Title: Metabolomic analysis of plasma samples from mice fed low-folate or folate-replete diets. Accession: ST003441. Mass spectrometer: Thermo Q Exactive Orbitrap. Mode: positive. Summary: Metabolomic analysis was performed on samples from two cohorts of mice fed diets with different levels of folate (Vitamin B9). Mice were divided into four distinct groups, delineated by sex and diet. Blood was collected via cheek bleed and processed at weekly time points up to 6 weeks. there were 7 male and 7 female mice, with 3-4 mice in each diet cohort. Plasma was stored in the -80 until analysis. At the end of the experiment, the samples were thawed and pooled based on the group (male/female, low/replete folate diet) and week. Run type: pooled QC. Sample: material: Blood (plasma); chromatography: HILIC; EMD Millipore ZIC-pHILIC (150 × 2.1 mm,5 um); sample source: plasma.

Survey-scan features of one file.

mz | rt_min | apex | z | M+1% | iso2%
1096.178 | 27.22 | 8.2e4 | - | - | -
1098.070 | 27.27 | 7.9e4 | - | - | -
1077.742 | 27.36 | 8.2e4 | - | - | -
1066.523 | 27.40 | 8.3e4 | - | - | -
1089.156 | 27.45 | 1.4e5 | - | - | -
1085.897 | 27.45 | 9.4e4 | - | - | -
1090.139 | 27.45 | 8.8e4 | - | - | -
1080.403 | 27.46 | 8.6e4 | - | - | -
1091.660 | 27.46 | 2.1e5 | - | - | -
1088.516 | 27.46 | 8.8e4 | - | - | -
1092.843 | 27.46 | 7.8e4 | - | - | -
1089.531 | 27.47 | 2.1e5 | - | - | -
1057.762 | 27.47 | 9.0e4 | - | - | -
1097.651 | 27.48 | 1.0e5 | - | - | -
1091.410 | 27.48 | 2.2e5 | - | - | -
1089.654 | 27.49 | 2.0e5 | - | - | -
1088.027 | 27.49 | 1.2e5 | - | - | -
1054.604 | 27.49 | 9.8e4 | - | - | -
1090.031 | 27.49 | 9.1e4 | - | - | -
1089.279 | 27.50 | 1.9e5 | 2 | 85 | -
1043.390 | 27.50 | 9.6e4 | - | - | -
1070.474 | 27.50 | 9.4e4 | - | - | -
1041.948 | 27.50 | 8.9e4 | - | - | -
1043.323 | 27.50 | 8.9e4 | - | - | -
1079.742 | 27.50 | 1.1e5 | - | - | -
1092.779 | 27.50 | 1.0e5 | - | - | -
1054.375 | 27.50 | 9.6e4 | - | - | -
1091.282 | 27.51 | 1.1e5 | 1 | 99 | -
1060.521 | 27.51 | 1.4e5 | - | - | -
1065.062 | 27.51 | 9.5e4 | - | - | -
1012.385 | 27.51 | 8.3e4 | - | - | -
1069.215 | 27.52 | 1.3e5 | - | - | -
1089.914 | 27.52 | 1.2e5 | - | - | -
1028.879 | 27.52 | 8.9e4 | - | - | -
1071.068 | 27.52 | 1.1e5 | - | - | -
1087.490 | 27.52 | 1.0e5 | - | - | -
1033.329 | 27.53 | 1.1e5 | - | - | -
1042.218 | 27.53 | 9.1e4 | - | - | -
1044.210 | 27.53 | 9.0e4 | - | - | -
1089.406 | 27.53 | 2.7e5 | - | - | -
1092.897 | 27.54 | 7.8e4 | - | - | -
1091.534 | 27.55 | 2.4e5 | 2 | 82 | -
1031.105 | 27.55 | 1.2e5 | - | - | -
1091.412 | 27.55 | 1.1e5 | 2 | 145 | -
1027.650 | 27.55 | 9.9e4 | - | - | -
1047.403 | 27.55 | 9.4e4 | - | - | -
1095.305 | 27.55 | 9.3e4 | - | - | -
1047.754 | 27.55 | 1.1e5 | - | - | -
1085.076 | 27.55 | 8.0e4 | - | - | -
1091.784 | 27.56 | 2.1e5 | - | - | -
1090.032 | 27.56 | 1.4e5 | - | - | -
1041.889 | 27.56 | 9.2e4 | - | - | -
1089.657 | 27.56 | 1.5e5 | - | - | -
1092.161 | 27.56 | 1.5e5 | - | - | -
1043.521 | 27.56 | 8.5e4 | - | - | -
1089.902 | 27.57 | 1.0e5 | - | - | -
1083.066 | 27.57 | 8.7e4 | - | - | -
1092.651 | 27.57 | 8.2e4 | - | - | -
1075.414 | 27.58 | 1.0e5 | - | - | -
1043.383 | 27.58 | 9.4e4 | - | - | -
1071.436 | 27.59 | 8.1e4 | - | - | -
1064.855 | 27.60 | 1.1e5 | - | - | -
1049.986 | 27.60 | 9.6e4 | - | - | -
1083.177 | 27.60 | 7.8e4 | - | - | -
1085.607 | 27.60 | 9.9e4 | - | - | -
1042.340 | 27.60 | 1.0e5 | - | - | -
1093.783 | 27.60 | 9.8e4 | - | - | -
1079.522 | 27.61 | 1.3e5 | - | - | -
1048.698 | 27.61 | 8.0e4 | - | - | -
1094.161 | 27.62 | 1.0e5 | - | - | -
1042.012 | 27.62 | 8.0e4 | - | - | -
1006.680 | 27.62 | 8.8e4 | - | - | -
1041.944 | 27.62 | 8.2e4 | - | - | -
1092.406 | 27.63 | 1.3e5 | - | - | -
1024.336 | 27.63 | 7.8e4 | - | - | -
1076.179 | 27.63 | 8.7e4 | - | - | -
1091.786 | 27.64 | 1.5e5 | - | - | -
1074.249 | 27.64 | 8.4e4 | - | - | -
1034.663 | 27.64 | 9.1e4 | - | - | -
1042.147 | 27.64 | 7.8e4 | - | - | -
1066.762 | 27.65 | 9.4e4 | - | - | -
1085.144 | 27.69 | 8.0e4 | - | - | -
1089.660 | 27.73 | 8.5e4 | - | - | -
1042.413 | 27.82 | 8.1e4 | - | - | -
